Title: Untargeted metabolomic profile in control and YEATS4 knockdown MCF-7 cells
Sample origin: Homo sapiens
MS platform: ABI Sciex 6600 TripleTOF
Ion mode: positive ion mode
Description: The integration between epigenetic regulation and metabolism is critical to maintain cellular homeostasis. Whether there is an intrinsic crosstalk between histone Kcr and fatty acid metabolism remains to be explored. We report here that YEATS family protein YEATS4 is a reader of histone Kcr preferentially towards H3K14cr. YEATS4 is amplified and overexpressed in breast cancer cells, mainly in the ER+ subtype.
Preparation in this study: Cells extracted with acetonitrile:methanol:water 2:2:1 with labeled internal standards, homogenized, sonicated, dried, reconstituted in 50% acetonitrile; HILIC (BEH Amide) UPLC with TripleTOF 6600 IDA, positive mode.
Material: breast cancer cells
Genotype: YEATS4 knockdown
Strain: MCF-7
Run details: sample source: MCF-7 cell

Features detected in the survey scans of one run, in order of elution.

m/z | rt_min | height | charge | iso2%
405.649 | 6.06 | 1.1e4 | - | -
356.092 | 6.06 | 1.1e4 | 1 | -
417.253 | 6.06 | 8.6e3 | - | -
791.827 | 6.06 | 8.4e3 | - | -
125.004 | 6.06 | 5.9e3 | - | -
189.094 | 6.06 | 3.9e3 | - | -
199.043 | 6.06 | 3.7e3 | - | -
875.352 | 6.06 | 3.4e3 | - | -
783.840 | 6.06 | 3.0e3 | - | -
613.209 | 6.06 | 2.4e3 | - | -
98.074 | 6.06 | 2.0e3 | - | -
699.257 | 6.06 | 2.0e3 | - | -
225.215 | 6.06 | 1.6e3 | - | -
421.148 | 6.06 | 1.6e3 | - | -
830.823 | 6.06 | 1.6e3 | - | -
368.084 | 6.06 | 1.6e3 | - | -
277.092 | 6.07 | 1.6e4 | - | -
802.318 | 6.07 | 1.1e4 | 1 | 18
794.833 | 6.07 | 1.0e4 | - | -
534.710 | 6.07 | 9.9e3 | - | -
1067.425 | 6.07 | 9.5e3 | 1 | -
940.395 | 6.07 | 8.7e3 | 1 | 25
922.886 | 6.07 | 8.4e3 | - | -
240.109 | 6.07 | 8.3e3 | - | -
956.376 | 6.07 | 6.4e3 | 1 | -
1059.434 | 6.07 | 6.1e3 | - | -
1180.009 | 6.07 | 4.3e3 | - | -
747.302 | 6.07 | 3.5e3 | - | -
930.868 | 6.07 | 3.1e3 | - | -
965.374 | 6.07 | 2.8e3 | - | -
663.771 | 6.07 | 2.8e3 | - | -
277.597 | 6.07 | 2.6e3 | - | -
441.194 | 6.07 | 2.6e3 | - | -
820.326 | 6.07 | 2.5e3 | - | -
563.211 | 6.07 | 2.4e3 | - | -
397.664 | 6.07 | 2.3e3 | - | -
269.105 | 6.07 | 2.2e3 | - | -
559.201 | 6.07 | 2.0e3 | - | -
166.068 | 6.07 | 2.0e3 | - | -
535.210 | 6.07 | 2.0e3 | - | -
601.207 | 6.07 | 1.6e3 | - | -
818.293 | 6.07 | 1.6e3 | - | -
221.026 | 6.08 | 1.6e4 | - | -
414.105 | 6.08 | 7.0e3 | - | -
442.145 | 6.08 | 6.8e3 | - | -
322.118 | 6.08 | 6.2e3 | 1 | -
489.680 | 6.08 | 4.0e3 | - | -
593.213 | 6.08 | 2.6e3 | - | -
418.127 | 6.08 | 2.2e3 | - | -
854.346 | 6.08 | 2.0e3 | - | -
682.254 | 6.08 | 1.6e3 | - | -
677.760 | 6.08 | 1.6e3 | 2 | -
659.266 | 6.08 | 1.6e3 | - | -
283.121 | 6.09 | 1.3e4 | - | -
641.196 | 6.09 | 9.0e3 | 1 | -
991.419 | 6.09 | 8.1e3 | - | -
285.124 | 6.09 | 6.8e3 | - | -
619.220 | 6.09 | 5.5e3 | - | -
898.317 | 6.09 | 3.6e3 | 1 | -
620.214 | 6.09 | 3.4e3 | - | -
386.136 | 6.09 | 3.3e3 | - | -
535.564 | 6.09 | 2.5e3 | - | -
640.200 | 6.09 | 2.5e3 | - | -
306.102 | 6.09 | 2.4e3 | - | -
102.935 | 6.09 | 2.0e3 | - | -
409.157 | 6.09 | 2.0e3 | - | -
761.311 | 6.09 | 1.6e3 | - | -
723.250 | 6.09 | 1.6e3 | - | -
702.267 | 6.09 | 1.6e3 | - | -
545.204 | 6.10 | 9.2e3 | - | -
336.103 | 6.10 | 6.7e3 | 1 | -
383.085 | 6.10 | 6.4e3 | - | -
404.149 | 6.10 | 5.6e3 | - | -
471.176 | 6.10 | 4.6e3 | - | -
750.277 | 6.10 | 4.3e3 | - | -
925.377 | 6.10 | 4.3e3 | - | -
344.087 | 6.10 | 4.0e3 | - | -
279.170 | 6.10 | 3.9e3 | - | -
237.001 | 6.10 | 2.8e3 | - | -
402.148 | 6.10 | 2.0e3 | - | -
611.207 | 6.10 | 2.0e3 | - | -
712.317 | 6.10 | 2.0e3 | - | -
384.081 | 6.12 | 1.4e4 | - | -
455.207 | 6.12 | 1.3e4 | 1 | -
320.104 | 6.12 | 1.3e4 | - | -
931.396 | 6.12 | 3.4e3 | - | -
400.053 | 6.12 | 3.2e3 | - | -
385.143 | 6.12 | 3.1e3 | - | -
601.362 | 6.12 | 2.4e3 | - | -
902.361 | 6.12 | 2.4e3 | - | -
351.134 | 6.12 | 2.0e3 | - | -
684.231 | 6.12 | 2.0e3 | - | -
343.090 | 6.12 | 2.0e3 | - | -
367.213 | 6.12 | 2.0e3 | - | -
628.369 | 6.12 | 2.0e3 | - | -
880.374 | 6.12 | 2.0e3 | - | -
610.211 | 6.12 | 2.0e3 | - | -
97.079 | 6.12 | 1.6e3 | - | -
686.234 | 6.12 | 1.6e3 | - | -
115.089 | 6.13 | 1.2e4 | - | -
116.075 | 6.13 | 9.9e3 | - | -
114.057 | 6.13 | 8.0e3 | - | -
404.144 | 6.13 | 6.0e3 | - | -
674.276 | 6.13 | 5.7e3 | - | -
493.164 | 6.13 | 5.6e3 | - | -
406.197 | 6.13 | 3.5e3 | - | -
369.075 | 6.13 | 3.3e3 | 1 | -
266.127 | 6.13 | 2.6e3 | - | -
690.248 | 6.13 | 2.0e3 | - | -
68.051 | 6.13 | 1.9e3 | - | -
581.196 | 6.13 | 1.9e3 | - | -
353.147 | 6.13 | 1.7e3 | - | -
329.018 | 6.13 | 1.6e3 | - | -
841.440 | 6.14 | 1.2e4 | 1 | -
214.066 | 6.14 | 1.1e4 | - | -
101.074 | 6.14 | 3.5e3 | - | -
217.115 | 6.14 | 3.5e3 | - | -
289.060 | 6.14 | 3.5e3 | - | -
171.101 | 6.14 | 3.3e3 | - | -
272.028 | 6.14 | 2.9e3 | - | -
645.248 | 6.14 | 2.9e3 | - | -
141.071 | 6.14 | 2.8e3 | - | -
181.065 | 6.14 | 2.5e3 | - | -
547.324 | 6.14 | 2.3e3 | - | -
724.274 | 6.14 | 1.9e3 | - | -
264.052 | 6.14 | 1.7e3 | - | -
133.101 | 6.14 | 1.7e3 | - | -
112.090 | 6.14 | 1.6e3 | - | -
467.153 | 6.15 | 9.0e3 | - | -
178.064 | 6.15 | 8.9e3 | - | -
169.064 | 6.15 | 8.1e3 | - | -
380.128 | 6.15 | 7.2e3 | - | -
148.084 | 6.15 | 7.0e3 | - | -
658.402 | 6.15 | 5.9e3 | - | -
151.053 | 6.15 | 3.5e3 | - | -
132.080 | 6.15 | 3.3e3 | - | -
1107.665 | 6.15 | 3.0e3 | 1 | -
547.316 | 6.15 | 2.7e3 | 1 | -
554.335 | 6.15 | 2.3e3 | - | -
71.953 | 6.15 | 1.8e3 | - | -
848.520 | 6.15 | 1.5e3 | - | -
149.028 | 6.16 | 6.8e3 | - | -
211.151 | 6.16 | 5.6e3 | 1 | -
233.122 | 6.16 | 5.2e3 | - | -
429.263 | 6.16 | 5.1e3 | 1 | -
495.169 | 6.16 | 4.7e3 | 1 | -
481.171 | 6.16 | 3.5e3 | - | -
462.200 | 6.16 | 3.4e3 | - | -
483.130 | 6.16 | 3.1e3 | 1 | -
109.078 | 6.16 | 2.7e3 | - | -
625.358 | 6.16 | 1.7e3 | - | -
614.867 | 6.16 | 1.6e3 | - | -
304.173 | 6.17 | 1.3e4 | - | -
398.219 | 6.17 | 3.4e3 | - | -
314.041 | 6.17 | 3.2e3 | - | -
140.006 | 6.17 | 2.8e3 | - | -
319.052 | 6.17 | 2.4e3 | - | -
270.155 | 6.17 | 2.2e3 | - | -
666.121 | 6.17 | 2.1e3 | - | -
827.542 | 6.17 | 1.7e3 | - | -
915.524 | 6.17 | 1.7e3 | - | -
879.495 | 6.17 | 1.6e3 | 2 | -
684.149 | 6.18 | 1.4e4 | - | -
883.250 | 6.18 | 1.2e4 | 1 | -
690.166 | 6.18 | 1.0e4 | 1 | -
668.184 | 6.18 | 9.1e3 | - | -
176.998 | 6.18 | 9.0e3 | - | -
646.201 | 6.18 | 8.5e3 | - | -
173.027 | 6.18 | 8.5e3 | - | -
320.049 | 6.18 | 6.3e3 | - | -
469.086 | 6.18 | 6.0e3 | - | -
88.041 | 6.18 | 6.0e3 | - | -
899.217 | 6.18 | 5.8e3 | - | -
439.121 | 6.18 | 5.7e3 | - | -
62.061 | 6.18 | 4.5e3 | - | -
1136.266 | 6.18 | 3.2e3 | - | -
491.074 | 6.18 | 2.6e3 | - | -
391.172 | 6.18 | 2.4e3 | - | -
438.125 | 6.18 | 1.6e3 | - | -
475.100 | 6.19 | 1.1e4 | 1 | -
921.200 | 6.19 | 9.5e3 | - | -
943.182 | 6.19 | 9.1e3 | 1 | 13
706.132 | 6.19 | 8.3e3 | 1 | -
927.210 | 6.19 | 5.9e3 | - | -
712.151 | 6.19 | 5.3e3 | 1 | -
728.117 | 6.19 | 3.3e3 | - | -
413.772 | 6.19 | 3.3e3 | 2 | -
1158.249 | 6.19 | 3.1e3 | - | -
497.086 | 6.19 | 2.7e3 | - | -
476.253 | 6.19 | 2.6e3 | - | -
959.157 | 6.19 | 2.3e3 | 1 | -
402.231 | 6.19 | 1.8e3 | - | -
498.237 | 6.19 | 1.6e3 | - | -
965.166 | 6.20 | 8.7e3 | - | -
949.194 | 6.20 | 4.8e3 | - | -
826.539 | 6.20 | 3.6e3 | - | -
734.134 | 6.20 | 3.5e3 | - | -
971.184 | 6.20 | 3.0e3 | - | -
449.224 | 6.20 | 2.6e3 | - | -
701.882 | 6.20 | 2.0e3 | 2 | -
614.365 | 6.20 | 1.9e3 | - | -
709.143 | 6.20 | 1.7e3 | - | -
93.047 | 6.21 | 7.0e3 | - | -
401.079 | 6.21 | 4.5e3 | - | -
82.054 | 6.21 | 3.1e3 | - | -
366.085 | 6.21 | 3.1e3 | - | -
591.323 | 6.21 | 2.1e3 | - | -
129.661 | 6.21 | 1.6e3 | - | -
83.063 | 6.23 | 1.2e4 | - | -
95.063 | 6.23 | 5.3e3 | - | -
293.096 | 6.23 | 4.8e3 | - | -
251.133 | 6.23 | 4.7e3 | - | -
480.132 | 6.23 | 3.7e3 | - | -
384.202 | 6.23 | 3.4e3 | - | -
81.047 | 6.23 | 3.1e3 | - | -
147.618 | 6.23 | 2.5e3 | - | -
203.056 | 6.23 | 2.5e3 | - | -
359.064 | 6.23 | 1.7e3 | - | -
285.081 | 6.24 | 6.5e3 | - | -
263.097 | 6.24 | 5.5e3 | - | -
808.176 | 6.24 | 3.6e3 | - | -
192.030 | 6.24 | 3.6e3 | - | -
355.057 | 6.24 | 3.5e3 | - | -
256.102 | 6.24 | 3.0e3 | - | -
361.070 | 6.24 | 1.8e3 | - | -
436.166 | 6.24 | 1.8e3 | - | -
541.198 | 6.24 | 1.8e3 | - | -
129.663 | 6.24 | 1.7e3 | - | -
214.067 | 6.25 | 9.3e3 | - | -
186.014 | 6.25 | 7.7e3 | - | -
312.129 | 6.25 | 5.1e3 | - | -
361.199 | 6.25 | 4.1e3 | 2 | -
161.096 | 6.25 | 4.1e3 | - | -
347.169 | 6.25 | 1.9e3 | - | -
587.348 | 6.25 | 1.7e3 | 2 | -
246.190 | 6.26 | 1.2e4 | 1 | -
418.257 | 6.26 | 8.7e3 | 1 | -
317.195 | 6.26 | 6.8e3 | 1 | -
429.176 | 6.26 | 5.5e3 | 1 | -
445.152 | 6.26 | 2.6e3 | - | -
407.192 | 6.26 | 2.1e3 | - | -
656.820 | 6.26 | 1.6e3 | - | -
262.139 | 6.27 | 1.5e4 | - | -
381.095 | 6.27 | 9.1e3 | - | -
352.068 | 6.27 | 3.3e3 | - | -
603.277 | 6.27 | 2.0e3 | - | -
493.110 | 6.28 | 4.2e3 | - | -
637.183 | 6.29 | 1.4e4 | 1 | 21
144.016 | 6.29 | 6.1e3 | - | -
830.449 | 6.29 | 3.7e3 | - | -
653.151 | 6.30 | 1.2e4 | 1 | 27
307.161 | 6.30 | 1.2e4 | - | -
245.068 | 6.30 | 1.0e4 | - | -
177.039 | 6.30 | 7.6e3 | - | -
659.166 | 6.30 | 6.8e3 | - | -
675.131 | 6.30 | 5.1e3 | 1 | -
164.024 | 6.30 | 4.6e3 | - | -
664.145 | 6.30 | 2.9e3 | - | -
344.140 | 6.30 | 2.6e3 | - | -
519.099 | 6.30 | 2.5e3 | - | -
319.057 | 6.30 | 2.2e3 | - | -
684.232 | 6.30 | 1.7e3 | 1 | 42
299.184 | 6.30 | 1.7e3 | - | -
1004.209 | 6.30 | 1.7e3 | - | -
691.104 | 6.30 | 1.7e3 | - | -
74.026 | 6.31 | 1.1e4 | - | -
479.092 | 6.31 | 7.7e3 | - | -
613.188 | 6.31 | 5.8e3 | 1 | -
406.230 | 6.31 | 5.7e3 | - | -
688.139 | 6.31 | 4.7e3 | - | -
255.108 | 6.31 | 3.3e3 | - | -
689.152 | 6.31 | 3.2e3 | - | -
536.185 | 6.31 | 2.8e3 | 1 | 37
276.129 | 6.31 | 2.6e3 | - | -
272.081 | 6.31 | 2.4e3 | - | -
386.084 | 6.31 | 2.2e3 | - | -
215.058 | 6.31 | 1.9e3 | - | -
166.058 | 6.31 | 1.8e3 | - | -
340.096 | 6.31 | 1.8e3 | - | -
680.384 | 6.31 | 1.8e3 | - | -
467.246 | 6.31 | 1.8e3 | - | -
838.207 | 6.31 | 1.8e3 | - | -
237.205 | 6.31 | 1.8e3 | - | -
463.119 | 6.31 | 1.8e3 | - | -
702.421 | 6.31 | 1.8e3 | 1 | -
476.181 | 6.33 | 9.6e3 | 1 | -
490.196 | 6.33 | 5.9e3 | 1 | -
391.234 | 6.33 | 4.6e3 | - | -
171.998 | 6.33 | 3.2e3 | - | -
388.196 | 6.33 | 2.4e3 | - | -
571.288 | 6.33 | 2.4e3 | - | -
263.100 | 6.33 | 2.3e3 | - | -
650.239 | 6.33 | 1.6e3 | - | -
360.166 | 6.34 | 8.9e3 | - | -
163.065 | 6.34 | 5.4e3 | - | -
160.085 | 6.34 | 5.2e3 | - | -
247.103 | 6.34 | 3.4e3 | - | -
714.399 | 6.34 | 3.2e3 | - | -
517.271 | 6.34 | 2.7e3 | 1 | -
573.841 | 6.34 | 2.5e3 | - | -
679.380 | 6.34 | 2.5e3 | - | -
660.172 | 6.34 | 2.4e3 | - | -
489.210 | 6.34 | 2.1e3 | - | -
325.127 | 6.35 | 1.3e4 | 1 | -
358.140 | 6.35 | 1.0e4 | 1 | -
348.058 | 6.35 | 8.4e3 | - | -
416.239 | 6.35 | 7.5e3 | - | -
171.083 | 6.35 | 7.5e3 | - | -
289.060 | 6.35 | 6.0e3 | - | -
373.223 | 6.35 | 3.9e3 | - | -
681.149 | 6.35 | 3.5e3 | - | -
369.229 | 6.35 | 2.9e3 | - | -
346.177 | 6.35 | 2.8e3 | - | -
697.117 | 6.35 | 2.6e3 | 1 | -
357.228 | 6.35 | 2.5e3 | - | -
534.164 | 6.35 | 2.4e3 | - | -
715.236 | 6.35 | 2.4e3 | - | -
1059.095 | 6.35 | 2.2e3 | - | -
707.250 | 6.35 | 2.2e3 | - | -
368.035 | 6.35 | 1.8e3 | - | -
288.130 | 6.36 | 5.6e3 | - | -
284.171 | 6.36 | 5.0e3 | - | -
364.139 | 6.36 | 1.9e3 | - | -
64.929 | 6.36 | 1.7e3 | - | -
321.135 | 6.37 | 3.3e3 | - | -
1022.092 | 6.37 | 1.9e3 | 2 | -
302.146 | 6.38 | 1.5e4 | 1 | -
355.026 | 6.38 | 1.3e4 | - | -
357.022 | 6.38 | 7.0e3 | - | -
359.021 | 6.38 | 5.8e3 | - | -
385.142 | 6.38 | 5.7e3 | - | -
324.129 | 6.38 | 3.2e3 | - | -
405.160 | 6.38 | 2.3e3 | - | -
305.136 | 6.38 | 2.1e3 | - | -
474.193 | 6.39 | 1.3e4 | - | -
459.188 | 6.39 | 8.7e3 | - | -
280.103 | 6.39 | 8.0e3 | 1 | -
74.062 | 6.39 | 6.1e3 | - | -
437.206 | 6.39 | 5.3e3 | - | -
496.174 | 6.39 | 3.5e3 | - | -
132.080 | 6.39 | 3.2e3 | - | -
476.265 | 6.39 | 3.1e3 | - | -
144.988 | 6.39 | 3.1e3 | - | -
105.957 | 6.39 | 2.3e3 | - | -
323.158 | 6.39 | 2.0e3 | - | -
246.188 | 6.39 | 2.0e3 | - | -
399.161 | 6.39 | 2.0e3 | - | -
457.133 | 6.39 | 1.7e3 | - | -
272.182 | 6.40 | 6.4e3 | 1 | -
304.198 | 6.40 | 5.9e3 | - | -
144.070 | 6.40 | 4.1e3 | - | -
209.147 | 6.40 | 2.6e3 | - | -
475.161 | 6.40 | 2.3e3 | - | -
387.214 | 6.40 | 1.8e3 | - | -
443.232 | 6.40 | 1.7e3 | - | -
951.332 | 6.41 | 3.5e3 | - | -
355.211 | 6.41 | 2.5e3 | - | -
268.114 | 6.41 | 2.4e3 | - | -
252.118 | 6.42 | 9.2e3 | - | -
433.221 | 6.42 | 2.4e3 | - | -
296.077 | 6.42 | 2.3e3 | - | -
429.216 | 6.42 | 2.3e3 | - | -
129.070 | 6.42 | 2.3e3 | - | -
951.532 | 6.42 | 2.3e3 | - | -
951.732 | 6.42 | 1.8e3 | - | -
951.136 | 6.42 | 1.8e3 | - | -
347.206 | 6.44 | 6.8e3 | - | -
348.084 | 6.44 | 5.8e3 | - | -
352.068 | 6.44 | 4.0e3 | - | -
233.923 | 6.44 | 4.0e3 | - | -
235.921 | 6.44 | 3.9e3 | - | -
573.788 | 6.44 | 3.0e3 | 2 | -
301.160 | 6.44 | 1.7e3 | - | -
472.262 | 6.44 | 1.6e3 | - | -
415.159 | 6.45 | 1.3e4 | 1 | -
260.182 | 6.45 | 1.2e4 | 1 | -
198.092 | 6.45 | 1.0e4 | 1 | -
431.135 | 6.45 | 5.5e3 | - | -
201.205 | 6.45 | 3.9e3 | - | -
393.176 | 6.45 | 3.2e3 | - | -
931.487 | 6.45 | 1.9e3 | 1 | -
220.902 | 6.46 | 5.4e3 | - | -
219.105 | 6.46 | 5.3e3 | - | -
222.901 | 6.46 | 4.8e3 | - | -
214.066 | 6.46 | 3.7e3 | - | -
355.948 | 6.46 | 2.0e3 | - | -
1059.604 | 6.46 | 1.9e3 | 3 | -
759.442 | 6.47 | 4.5e3 | 1 | -
545.351 | 6.47 | 3.5e3 | 1 | -
1083.953 | 6.47 | 2.7e3 | - | -
171.102 | 6.47 | 2.6e3 | - | -
362.098 | 6.47 | 2.5e3 | - | -
389.183 | 6.47 | 2.1e3 | - | -
387.202 | 6.48 | 8.6e3 | 1 | -
175.124 | 6.48 | 5.5e3 | - | -
807.434 | 6.48 | 4.7e3 | - | -
380.224 | 6.48 | 3.8e3 | 2 | -
131.965 | 6.48 | 2.8e3 | - | -
563.308 | 6.48 | 2.7e3 | - | -
187.077 | 6.48 | 2.7e3 | - | -
